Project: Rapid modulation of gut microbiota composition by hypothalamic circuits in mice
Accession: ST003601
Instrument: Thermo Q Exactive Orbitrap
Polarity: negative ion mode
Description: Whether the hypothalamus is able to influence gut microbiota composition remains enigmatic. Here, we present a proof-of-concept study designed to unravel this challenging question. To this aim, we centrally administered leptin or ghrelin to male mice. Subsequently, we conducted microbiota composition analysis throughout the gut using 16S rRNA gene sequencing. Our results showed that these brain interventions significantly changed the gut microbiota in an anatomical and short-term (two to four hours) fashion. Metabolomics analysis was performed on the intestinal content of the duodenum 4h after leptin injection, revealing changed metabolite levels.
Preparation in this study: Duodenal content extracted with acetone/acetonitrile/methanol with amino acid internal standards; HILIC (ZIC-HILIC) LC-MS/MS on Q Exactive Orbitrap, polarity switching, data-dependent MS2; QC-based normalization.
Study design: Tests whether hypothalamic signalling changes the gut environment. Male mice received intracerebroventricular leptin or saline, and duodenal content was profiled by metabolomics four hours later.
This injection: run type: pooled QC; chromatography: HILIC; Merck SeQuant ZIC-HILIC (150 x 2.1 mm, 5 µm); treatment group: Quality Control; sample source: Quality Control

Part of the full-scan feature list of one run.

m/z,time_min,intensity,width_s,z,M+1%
202.1093,7.71,9.1e4,23,-,-
281.2485,7.71,8.3e4,33,-,-
346.1810,7.71,7.7e4,26,-,-
122.9771,7.71,7.5e4,33,-,-
130.0885,7.71,6.2e4,23,-,-
183.0559,7.71,5.1e4,62,-,-
724.4870,7.71,4.9e4,26,-,-
367.0521,7.77,7.3e5,16,-,-
690.3186,7.77,6.6e5,13,-,-
239.0776,7.77,5.1e5,13,-,-
192.0346,7.77,2.6e5,26,-,-
295.6088,7.77,2.4e5,13,-,-
321.0462,7.77,2.0e5,16,-,-
338.9262,7.77,1.9e5,16,-,-
276.0359,7.77,1.6e5,23,-,-
279.0356,7.77,1.1e5,26,-,-
183.0053,7.77,1.1e5,49,-,-
265.0197,7.77,8.0e4,16,-,-
327.2332,7.77,7.9e4,65,-,-
193.0363,7.77,7.4e4,33,-,-
156.0062,7.77,5.6e4,52,-,-
295.2279,7.77,5.1e4,33,-,-
453.3050,7.77,5.1e4,56,-,-
289.0175,7.82,1.0e6,13,-,-
174.0178,7.82,7.0e5,13,-,-
302.9680,7.82,5.4e5,13,-,-
304.9649,7.82,4.6e5,13,-,-
113.0258,7.82,3.2e5,26,-,-
127.0050,7.82,1.5e5,19,-,-
467.2991,7.82,1.2e5,13,-,-
187.0985,7.82,1.2e5,52,-,-
150.0363,7.82,9.6e4,55,-,-
72.9932,7.82,8.7e4,52,-,-
124.0165,7.82,6.2e4,16,-,-
571.2894,7.88,6.2e5,16,-,-
184.9590,7.88,5.5e5,10,-,-
433.2458,7.88,4.0e5,10,-,-
494.3610,7.88,3.8e5,10,-,-
311.0619,7.88,2.5e5,16,-,-
336.9292,7.88,1.5e5,16,-,-
218.9656,7.88,1.3e5,71,-,-
313.2385,7.88,7.2e4,59,-,-
153.0317,7.88,6.2e4,33,-,-
63.9926,7.88,5.7e4,49,-,-
90.9854,7.88,5.6e4,39,-,-
157.0516,7.88,4.9e4,33,-,-
204.0308,7.93,8.9e5,10,-,-
68.9959,7.93,6.1e5,20,-,-
283.0781,7.93,3.8e5,16,-,-
399.2617,7.93,3.3e5,19,-,-
91.0279,7.93,2.9e5,46,-,-
140.9873,7.93,2.2e5,46,-,-
245.9844,7.93,1.9e5,19,-,-
197.0131,7.93,1.8e5,36,-,-
83.0256,7.93,1.8e5,62,-,-
273.0200,7.93,1.7e5,55,-,-
96.0100,7.93,1.4e5,13,-,-
174.0417,7.93,8.8e4,49,-,-
96.9611,7.93,6.9e4,39,-,-
144.0315,7.93,6.7e4,36,-,-
226.0125,7.93,6.6e4,36,-,-
166.0157,7.93,6.5e4,33,-,-
138.8614,7.93,6.3e4,29,-,-
242.0521,7.98,9.7e5,10,-,-
231.9319,7.98,6.7e5,16,-,-
190.9293,7.98,3.0e5,20,-,-
256.0593,7.98,2.7e5,19,-,-
326.2086,7.98,2.6e5,16,-,-
207.0516,7.98,2.5e5,29,-,-
113.9902,7.98,1.8e5,59,-,-
443.2874,7.98,1.5e5,10,-,-
146.9399,7.98,8.8e4,39,-,-
91.0174,7.98,8.5e4,56,-,-
91.9908,7.98,8.4e4,55,-,-
289.0678,7.98,8.2e4,65,-,-
91.0144,7.98,7.7e4,39,-,-
118.0061,7.98,6.4e4,65,-,-
159.0310,7.98,5.8e4,16,-,-
182.9243,7.98,3.4e4,13,-,-
313.0989,7.98,2.9e4,13,-,-
135.0325,8.04,7.8e5,20,-,-
220.0830,8.04,4.5e5,23,-,-
510.3290,8.04,1.9e5,10,-,-
132.0137,8.04,7.5e4,43,-,-
173.0576,8.04,3.5e4,20,-,-
82.9614,8.09,6.2e5,13,-,-
155.0110,8.09,4.7e5,13,-,-
64.9702,8.09,2.1e5,10,-,-
125.9922,8.09,2.0e5,13,-,-
411.2613,8.09,1.9e5,10,-,-
854.5946,8.15,9.4e5,13,1,57
150.0241,8.15,2.0e5,13,-,-
824.5465,8.15,1.1e5,13,-,-
348.1931,8.15,1.1e5,20,-,-
384.1056,8.15,6.9e4,13,-,-
385.2456,8.20,6.3e5,13,1,22
256.0938,8.20,1.9e5,10,-,-
397.2458,8.26,7.8e5,17,1,21
627.3737,8.26,7.0e5,10,-,-
161.0467,8.26,2.6e5,20,-,-
